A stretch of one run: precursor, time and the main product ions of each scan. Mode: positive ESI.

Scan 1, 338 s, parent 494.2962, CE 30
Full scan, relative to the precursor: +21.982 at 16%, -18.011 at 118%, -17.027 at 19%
88.1118 (100), 97.0649 (92), 257.9599 (84), 322.3481 (98), 348.8611 (76)

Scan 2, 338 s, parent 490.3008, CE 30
59.0603 (31), 88.1120 (100), 120.0573 (40), 123.1168 (40)

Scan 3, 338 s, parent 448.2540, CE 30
61.8403 (20), 87.4118 (21), 88.1118 (100), 96.6187 (18), 98.0501 (18), 188.0135 (19), 398.5149 (23)

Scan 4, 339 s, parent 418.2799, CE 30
50.6276 (32), 51.5260 (31), 53.4627 (41), 63.4541 (33), 64.1497 (31), 66.1756 (28), 88.1118 (100), 107.5189 (33), 152.3001 (31), 208.7905 (33), 247.2187 (35)

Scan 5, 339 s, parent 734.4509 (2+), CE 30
166.1588 (39), 184.0745 (16), 202.1072 (27), 216.1229 (67), 284.1855 (11), 285.1829 (10), 298.2015 (10), 367.2585 (20), 432.7846 (8), 485.2918 (10), 499.3001 (10), 508.3527 (13), 567.3687 (9), 574.3757 (9), 608.9063 (8), 609.4048 (11), 715.9609 (100), 716.4633 (88), 716.9632 (37), 734.4438 (11), 768.4706 (9), 850.5372 (12), 982.5875 (12), 1133.7323 (8), 1134.7124 (12), 1265.7693 (29), 1266.7585 (20), 1267.7720 (13)

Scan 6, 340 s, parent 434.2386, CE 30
74.0964 (59), 88.1119 (100), 105.1285 (46), 203.8420 (52)

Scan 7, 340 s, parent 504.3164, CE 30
59.0604 (68), 88.1122 (100), 136.0395 (41), 179.1260 (45), 284.9250 (39), 405.1348 (50)

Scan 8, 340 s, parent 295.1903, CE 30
73.9303 (84), 82.9472 (100), 283.7900 (83)

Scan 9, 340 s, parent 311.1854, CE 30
99.0827 (81), 172.8710 (86), 311.1871 (100)

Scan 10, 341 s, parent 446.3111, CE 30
58.9518 (23), 88.1120 (100), 224.8247 (29), 314.0344 (24)

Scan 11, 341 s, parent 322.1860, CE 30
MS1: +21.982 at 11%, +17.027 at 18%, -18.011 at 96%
64.3030 (100), 69.0326 (76), 117.5922 (61), 140.5206 (69), 159.5139 (58)

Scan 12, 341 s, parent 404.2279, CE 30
58.9582 (29), 87.9637 (32), 88.1120 (100), 161.0529 (38), 174.0008 (35)

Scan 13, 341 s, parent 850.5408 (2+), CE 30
166.1593 (12), 184.0732 (100), 185.0770 (5), 193.5238 (5), 202.1078 (20), 266.2492 (14), 284.1854 (7), 285.1819 (14), 321.6175 (5), 367.2597 (7), 425.4473 (5), 467.3097 (6), 485.2861 (10), 567.3667 (6), 568.3651 (7), 708.9569 (15), 768.4559 (5), 809.5001 (37), 810.0079 (49), 850.5446 (100), 1051.6542 (7), 1334.7987 (8)

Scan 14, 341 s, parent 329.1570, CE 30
70.5377 (55), 114.6141 (58), 197.0782 (54), 257.7210 (63), 329.1588 (100)

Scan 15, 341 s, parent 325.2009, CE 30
56.7958 (94), 66.0254 (100), 66.5913 (98), 67.3721 (91), 92.5669 (95), 108.5590 (82), 165.3454 (89), 195.1002 (88)

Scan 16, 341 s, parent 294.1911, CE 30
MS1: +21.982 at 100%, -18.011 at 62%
65.5689 (95), 89.1636 (93), 115.6350 (97), 138.7283 (100), 198.4631 (93)

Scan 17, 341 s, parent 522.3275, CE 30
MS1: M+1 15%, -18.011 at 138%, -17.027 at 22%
57.9555 (55), 59.9484 (61), 88.1126 (77), 97.0648 (100)

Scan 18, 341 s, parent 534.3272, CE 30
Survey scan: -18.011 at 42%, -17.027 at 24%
88.1119 (100), 89.9412 (69), 128.0084 (60), 183.1445 (68), 220.9949 (57), 345.0091 (74)

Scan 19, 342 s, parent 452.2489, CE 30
63.6988 (88), 68.1711 (76), 133.0859 (100), 169.3756 (81), 170.6213 (86), 334.7028 (82)

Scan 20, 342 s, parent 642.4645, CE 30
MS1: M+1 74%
94.8834 (43), 119.0455 (44), 184.0733 (100), 575.4269 (53), 625.9164 (44), 642.4551 (51)

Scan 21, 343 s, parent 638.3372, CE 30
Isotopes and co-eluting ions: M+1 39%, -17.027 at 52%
73.4036 (83), 171.3939 (74), 200.0814 (83), 237.2646 (100)

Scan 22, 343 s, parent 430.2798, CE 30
64.0919 (31), 88.1119 (100), 118.8533 (29), 133.9255 (28), 165.8162 (32), 238.0476 (32), 395.2118 (34)

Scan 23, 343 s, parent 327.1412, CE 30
54.3207 (96), 58.2826 (79), 133.8042 (82), 137.0576 (89), 146.3268 (95), 176.4567 (100)

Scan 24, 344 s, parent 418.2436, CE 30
80.9787 (27), 84.9251 (26), 86.0170 (24), 88.1120 (100), 286.7371 (33)

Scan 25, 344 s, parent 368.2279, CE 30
54.2814 (87), 54.3017 (82), 55.5457 (86), 68.9557 (93), 83.4466 (93), 86.3586 (100), 138.6394 (81), 215.3137 (87), 265.2510 (87)

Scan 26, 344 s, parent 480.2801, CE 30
55.0260 (46), 88.1119 (100), 187.9242 (51), 228.2598 (51)

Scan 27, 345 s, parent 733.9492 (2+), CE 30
166.1593 (23), 184.0730 (10), 202.1077 (11), 216.1226 (20), 284.1871 (12), 285.1810 (13), 298.2012 (11), 325.7227 (9), 367.2620 (9), 426.2764 (7), 432.7822 (10), 467.3099 (7), 485.2895 (9), 508.3516 (17), 533.3388 (12), 567.3615 (8), 608.9022 (17), 609.4080 (9), 715.9614 (100), 716.4622 (60), 733.9547 (9), 768.4581 (10), 850.5463 (9), 1051.6294 (9), 1133.7125 (8), 1265.7617 (29), 1266.7716 (13), 1368.0702 (5)

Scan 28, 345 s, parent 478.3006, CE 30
59.0604 (7), 88.1119 (100), 99.0439 (5), 415.3771 (5)

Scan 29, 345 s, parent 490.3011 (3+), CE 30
156.4439 (83), 157.0858 (93), 194.0071 (83), 299.7018 (83), 307.3513 (83), 377.6638 (92), 720.6493 (88), 985.8595 (82), 1451.6538 (100)

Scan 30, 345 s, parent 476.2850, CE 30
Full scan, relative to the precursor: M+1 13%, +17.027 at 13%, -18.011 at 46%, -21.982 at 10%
59.0604 (87), 74.0966 (51), 74.8890 (46), 88.1118 (100), 99.0433 (56), 309.9789 (48), 377.3641 (49)

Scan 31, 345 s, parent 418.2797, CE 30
53.8920 (36), 59.0606 (44), 74.0960 (39), 88.1120 (100), 99.0438 (47), 165.8568 (38)

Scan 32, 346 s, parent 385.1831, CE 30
80.9431 (66), 88.1120 (87), 97.0645 (100)

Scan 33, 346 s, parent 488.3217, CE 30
59.0603 (47), 88.1118 (100), 101.0437 (30), 122.0930 (33), 262.0359 (35), 401.3388 (31)

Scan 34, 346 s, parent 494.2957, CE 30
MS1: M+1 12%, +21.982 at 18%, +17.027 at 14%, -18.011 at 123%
59.0601 (70), 92.9410 (76), 97.0649 (100), 112.9268 (71)

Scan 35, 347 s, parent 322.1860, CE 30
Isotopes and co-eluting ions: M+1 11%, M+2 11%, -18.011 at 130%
63.1107 (93), 65.3341 (85), 72.4151 (93), 93.3577 (83), 135.5354 (100), 164.4298 (82)

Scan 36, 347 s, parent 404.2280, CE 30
50.8067 (33), 62.2277 (29), 66.6779 (28), 88.1121 (100), 95.0014 (32), 95.6863 (37), 97.0644 (38), 99.6084 (36), 186.7602 (35), 220.5858 (28)

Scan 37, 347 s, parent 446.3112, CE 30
61.0221 (26), 88.1122 (100), 102.1275 (33), 115.0758 (34)

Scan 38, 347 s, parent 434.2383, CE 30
52.4348 (32), 66.9711 (33), 78.1574 (34), 88.1120 (100), 89.1718 (32), 119.5591 (39), 187.7521 (35), 190.5998 (30), 190.7645 (32)

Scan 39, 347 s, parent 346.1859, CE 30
56.9338 (49), 84.0634 (59), 88.1117 (100), 109.0753 (44), 130.9614 (49)

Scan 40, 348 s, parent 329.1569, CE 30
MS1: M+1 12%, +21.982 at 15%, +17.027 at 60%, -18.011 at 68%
52.5438 (56), 67.4380 (51), 87.8389 (54), 194.0566 (53), 272.3343 (59), 329.1576 (100)

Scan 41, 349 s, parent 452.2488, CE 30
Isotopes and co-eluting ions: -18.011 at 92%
73.9936 (88), 239.1491 (100)

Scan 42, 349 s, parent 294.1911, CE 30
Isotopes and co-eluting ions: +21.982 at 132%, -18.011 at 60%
66.8987 (95), 210.7519 (86), 228.9402 (94), 268.0685 (98), 288.1499 (100)

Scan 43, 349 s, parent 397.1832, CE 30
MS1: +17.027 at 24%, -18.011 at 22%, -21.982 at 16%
59.0604 (100), 215.7659 (72), 259.3015 (75), 379.8072 (97)

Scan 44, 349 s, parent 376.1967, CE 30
59.0605 (61), 88.1121 (87), 97.0643 (77), 101.0592 (100), 204.8951 (54)

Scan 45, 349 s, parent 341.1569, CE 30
51.9498 (49), 92.0993 (59), 209.0786 (71), 309.1728 (57), 309.2206 (42), 341.1575 (100)

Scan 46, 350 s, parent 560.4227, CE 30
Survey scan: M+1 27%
88.1120 (100)

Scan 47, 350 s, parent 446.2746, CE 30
59.0605 (23), 88.1119 (100), 102.1279 (26), 337.8629 (21)

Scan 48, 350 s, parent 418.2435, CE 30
59.0604 (38), 88.1120 (100), 113.0597 (34), 181.1407 (31), 330.3011 (32), 362.1971 (89)

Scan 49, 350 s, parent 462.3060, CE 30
59.0604 (71), 86.0935 (47), 88.1119 (92), 97.0648 (64), 102.1276 (100), 123.0799 (53), 193.0842 (50), 272.2591 (49)

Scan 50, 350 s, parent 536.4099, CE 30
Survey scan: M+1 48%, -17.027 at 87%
59.0604 (6), 285.9322 (4), 396.2887 (16), 399.9785 (4), 436.3215 (40), 536.4091 (100)

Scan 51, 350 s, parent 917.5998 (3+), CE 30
202.1081 (18), 284.1857 (16), 285.1840 (12), 326.2260 (10), 334.7262 (9), 367.2637 (10), 385.2698 (16), 386.2680 (8), 476.3203 (8), 485.2917 (9), 617.9106 (21), 658.9463 (15), 759.4988 (21), 760.0089 (9), 768.4759 (11), 790.1785 (10), 817.2191 (11), 817.5419 (13), 917.6013 (100), 1135.7455 (11), 1142.7297 (11), 1151.7274 (19), 1284.3076 (15), 1284.8307 (16), 1285.2771 (8), 1285.8347 (9), 1334.8301 (11), 1434.8953 (16)

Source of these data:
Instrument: Thermo Orbitrap ID-X Tribrid
Run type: pooled QC
Method: positive mode lipidomics, C18
Run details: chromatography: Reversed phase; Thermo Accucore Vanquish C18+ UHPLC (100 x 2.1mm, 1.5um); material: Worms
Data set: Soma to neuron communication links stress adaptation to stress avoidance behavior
